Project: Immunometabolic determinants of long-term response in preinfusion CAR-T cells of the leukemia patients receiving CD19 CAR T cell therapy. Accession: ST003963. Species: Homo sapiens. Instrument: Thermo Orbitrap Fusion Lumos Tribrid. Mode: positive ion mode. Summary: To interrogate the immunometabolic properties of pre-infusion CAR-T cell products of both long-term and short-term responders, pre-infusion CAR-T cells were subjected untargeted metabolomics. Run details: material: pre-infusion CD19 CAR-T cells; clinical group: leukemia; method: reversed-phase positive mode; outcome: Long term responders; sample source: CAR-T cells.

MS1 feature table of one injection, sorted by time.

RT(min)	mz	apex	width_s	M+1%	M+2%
6.72	251.1463	8.2e5	31	16	-
6.72	288.1807	2.0e5	4	-	-
6.72	283.1726	2.4e5	59	-	-
6.75	155.1066	6.0e5	4	-	-
6.75	199.1149	1.9e5	42	-	-
6.76	122.0964	1.3e6	4	-	-
6.78	327.1600	6.0e5	41	17	-
6.78	124.0868	3.4e5	5	-	-
6.78	295.1519	2.4e5	5	-	-
6.78	323.1652	2.2e5	34	-	-
6.79	327.1965	5.8e5	23	18	-
6.84	122.0964	1.2e6	3	-	-
6.86	226.1803	1.5e6	3	15	-
6.86	266.1728	8.2e5	3	22	-
6.86	244.1908	6.9e5	3	16	-
6.86	198.1853	2.2e5	3	-	-
6.88	137.0960	3.3e5	28	-	-
6.88	213.1485	3.2e5	9	-	-
6.88	230.1752	2.5e5	5	-	-
6.89	195.1380	1.1e6	7	14	-
6.93	396.3108	9.9e5	3	21	-
6.93	257.0574	5.9e5	3	-	-
6.93	279.0394	3.2e5	3	-	-
6.93	159.0803	2.3e5	3	-	-
6.93	274.0840	2.3e5	3	-	-
6.94	334.1862	2.7e5	3	-	-
6.95	118.0862	1.3e6	7	-	-
6.95	538.1640	2.3e5	272	-	-
6.95	369.2070	2.0e5	25	-	-
6.96	122.0964	1.3e6	9	-	-
6.98	415.2017	3.4e5	3	-	-
7.00	979.9282	2.2e5	7	-	-
7.01	979.5271	2.9e5	3	-	-
7.01	979.7281	2.0e5	4	-	-
7.01	253.1048	1.9e5	3	-	-
7.06	122.0964	1.3e6	4	-	-
7.06	131.1178	7.5e5	14	-	-
7.06	286.9583	2.2e5	3	-	-
7.06	284.9612	2.1e5	4	-	-
7.07	118.0862	1.4e6	4	-	-
7.07	327.1416	3.8e5	5	15	-
7.08	123.0804	6.1e5	14	-	-
7.08	322.1863	2.4e5	4	-	-
7.10	118.0862	1.4e6	2	-	-
7.10	339.1963	5.4e5	20	22	-
7.11	200.2374	3.6e5	3	-	-
7.11	213.1305	3.2e5	36	-	-
7.11	178.2844	2.9e5	5	-	-
7.13	369.1886	2.0e5	9	-	-
7.15	124.0868	3.0e5	10	-	-
7.15	118.0862	1.4e6	3	7	-
7.15	122.0964	1.3e6	6	-	-
7.15	329.2144	9.6e5	26	19	-
7.15	383.1746	2.1e5	2	-	-
7.16	178.2841	2.8e5	2	-	-
7.17	214.2529	4.8e5	6	17	-
7.17	302.1964	2.5e5	5	-	-
7.19	261.1097	3.9e5	3	-	-
7.19	385.1834	2.4e5	6	-	-
7.20	1049.0752	1.3e6	3	13	-
7.20	1048.8243	9.2e5	4	113	-
7.20	1049.5764	7.2e5	3	-	-
7.20	227.1280	3.5e5	4	-	-
7.21	200.2373	4.6e5	3	-	-
7.21	1048.5739	3.9e5	4	-	-
7.21	126.1025	2.4e5	4	-	-
7.21	122.0713	2.2e5	4	-	-
7.21	111.0916	2.1e5	4	-	-
7.23	311.1455	2.9e5	8	-	-
7.23	318.3005	2.6e5	3	-	-
7.25	290.2691	1.4e6	3	20	-
7.26	118.0862	1.5e6	11	-	-
7.27	178.2843	3.2e5	3	-	-
7.30	122.0964	1.6e6	9	-	-
7.30	131.1178	7.2e5	7	7	-
7.30	298.1888	2.8e5	22	-	-
7.31	272.2585	2.7e5	3	-	-
7.34	200.2373	3.1e5	3	-	-
7.34	259.1899	2.0e5	23	-	-
7.36	288.2898	7.2e5	3	16	-
7.36	140.0818	5.5e5	4	-	-
7.38	227.1463	4.7e5	31	-	-
7.38	178.2830	2.5e5	2	-	-
7.38	813.6842	2.2e5	15	-	-
7.39	118.0862	1.4e6	3	-	-
7.39	228.1960	1.2e6	4	13	-
7.39	116.0525	9.5e5	26	-	-
7.39	263.1826	8.9e5	15	-	-
7.39	250.1780	6.5e5	4	-	-
7.39	273.1881	5.9e5	11	14	-
7.39	759.5730	5.8e5	11	-	-
7.39	734.5689	5.1e5	15	48	-
7.39	309.1859	4.9e5	10	-	-
7.39	612.6279	4.6e5	6	-	-
7.39	800.6467	4.5e5	11	-	-
7.39	321.1859	4.3e5	9	18	-
7.39	237.1671	3.9e5	15	11	-
7.39	733.5577	2.4e5	8	-	-
7.39	627.5349	2.3e5	6	-	-
7.39	790.5596	2.0e5	6	44	-
